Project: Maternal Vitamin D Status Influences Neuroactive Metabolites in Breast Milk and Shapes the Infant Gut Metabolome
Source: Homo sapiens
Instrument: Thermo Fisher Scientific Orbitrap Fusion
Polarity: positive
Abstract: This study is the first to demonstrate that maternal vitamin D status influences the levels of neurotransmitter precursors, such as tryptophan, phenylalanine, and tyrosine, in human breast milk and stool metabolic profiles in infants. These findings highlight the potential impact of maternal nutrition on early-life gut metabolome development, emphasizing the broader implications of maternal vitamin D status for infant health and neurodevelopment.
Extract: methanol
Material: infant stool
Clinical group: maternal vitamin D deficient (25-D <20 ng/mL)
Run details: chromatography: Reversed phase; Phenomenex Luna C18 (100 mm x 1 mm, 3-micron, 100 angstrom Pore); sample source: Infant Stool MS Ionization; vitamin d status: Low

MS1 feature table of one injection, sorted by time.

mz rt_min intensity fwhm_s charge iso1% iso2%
184.0015 34.94 2.0e5 15 - - -
102.0338 34.94 4.0e5 3 - - -
167.0128 34.94 3.1e5 8 1 6 -
153.9933 34.94 2.5e5 10 1 5 -
139.0179 34.94 2.4e5 7 1 5 -
209.0129 34.94 1.9e5 13 1 8 15
181.9882 34.94 1.4e5 9 1 6 -
379.2381 34.94 1.3e5 13 2 49 -
111.0203 34.96 2.4e6 10 - - -
184.9855 34.96 6.8e5 12 1 5 37
102.0339 34.96 4.0e5 9 - - -
112.0179 34.96 8.2e5 4 - - -
100.5100 34.96 3.5e5 4 - - -
111.0203 34.97 2.3e6 3 - - -
125.9863 34.97 3.5e5 8 - - -
112.9668 34.97 3.4e5 11 1 2 -
111.5219 34.97 1.9e5 14 - - -
112.0179 34.98 9.0e5 13 - - -
165.9909 34.98 4.5e5 13 1 6 38
115.9640 34.98 3.7e5 5 1 2 38
139.9878 34.99 2.2e6 14 1 4 34
207.0174 34.99 4.9e5 14 - - -
156.9906 35.00 4.7e5 26 1 6 41
100.5100 35.00 3.6e5 7 - - -
223.9883 35.07 2.0e5 33 1 8 3
144.9821 35.10 3.3e5 18 1 5 48
543.9828 35.14 1.6e5 30 1 16 39
100.5100 35.17 1.9e5 19 - - -
113.9637 35.24 5.2e5 5 - - -
113.9636 35.30 8.3e5 5 - - -
115.9641 35.32 2.0e5 2 - - -
128.9508 35.33 3.2e5 8 - - -
111.0203 35.35 6.9e5 1 - - -
113.9636 35.36 9.5e5 2 - - -
111.0203 35.37 6.4e5 2 - - -
129.0547 35.37 1.4e5 5 - - -
113.9637 35.42 1.1e6 3 - - -
129.0547 35.44 1.4e5 5 - - -
110.0201 35.45 2.6e5 14 - - -
129.0547 35.51 1.5e5 7 - - -
113.9637 35.52 1.4e6 3 - - -
128.9507 35.53 6.0e5 12 - - -
111.0203 35.53 4.9e5 31 - - -
110.0201 35.56 2.9e5 5 - - -
113.9636 35.58 1.5e6 5 - - -
129.0547 35.59 1.5e5 6 - - -
128.9507 35.60 6.2e5 3 - - -
110.0201 35.60 2.8e5 2 - - -
156.9907 35.60 1.9e5 7 - - -
115.9641 35.64 1.6e5 5 - - -
182.9851 35.69 4.2e5 24 - - -
156.9907 35.71 1.8e5 3 - - -
113.9637 35.71 1.6e6 9 1 2 -
128.9507 35.72 6.9e5 7 - - -
110.0201 35.72 2.8e5 9 - - -
113.9637 35.73 1.5e6 2 1 2 10
156.9907 35.76 1.7e5 7 - - -
129.0547 35.76 1.5e5 7 - - -
115.9641 35.77 1.5e5 6 - - -
110.0201 35.78 2.8e5 34 - - -
154.9902 35.80 1.3e6 79 1 2 -
114.9715 35.80 1.3e5 31 - - -
158.9612 35.81 2.6e6 30 - - -
113.9637 35.81 1.6e6 9 - - -
182.9851 35.83 4.2e5 9 - - -
113.9637 35.84 1.6e6 3 - - -
129.0546 35.87 1.5e5 9 - - -
186.9561 35.88 3.0e6 98 - - -
182.9851 35.88 4.4e5 24 1 3 -
169.9772 35.89 9.3e5 86 - - -
111.9845 35.89 1.6e5 80 - - -
141.9586 35.90 3.0e5 48 - - -
131.9743 35.90 1.5e5 40 - - -
115.9641 35.90 1.5e5 4 - - -
128.9507 35.90 7.7e5 15 - - -
113.9637 35.93 1.7e6 6 - - -
156.9907 35.93 1.7e5 12 - - -
158.9613 35.99 2.6e6 66 - - -
113.9637 35.99 1.6e6 3 - - -
176.9719 35.99 3.0e5 100 - - -
199.9879 35.99 2.4e5 87 - - -
156.9661 35.99 1.6e5 85 - - -
137.9875 36.02 3.8e5 79 - - -
184.9610 36.04 1.8e5 93 1 6 -
129.0546 36.05 1.5e5 7 - - -
128.9507 36.06 8.0e5 12 - - -
146.9613 36.06 1.9e5 102 1 3 -
115.9641 36.07 1.4e5 4 - - -
113.9637 36.09 1.5e6 2 - - -
129.0546 36.09 1.6e5 4 - - -
156.9907 36.10 1.4e5 9 - - -
141.9586 36.22 2.8e5 20 - - -
129.0546 36.22 1.6e5 6 - - -
114.9715 36.22 1.5e5 107 - - -
113.9637 36.23 1.4e6 7 - - -
128.9507 36.28 7.4e5 12 - - -
129.0546 36.29 1.5e5 6 - - -
115.9641 36.34 1.3e5 7 - - -
129.0546 36.39 1.5e5 8 - - -
129.0546 36.49 1.6e5 5 - - -
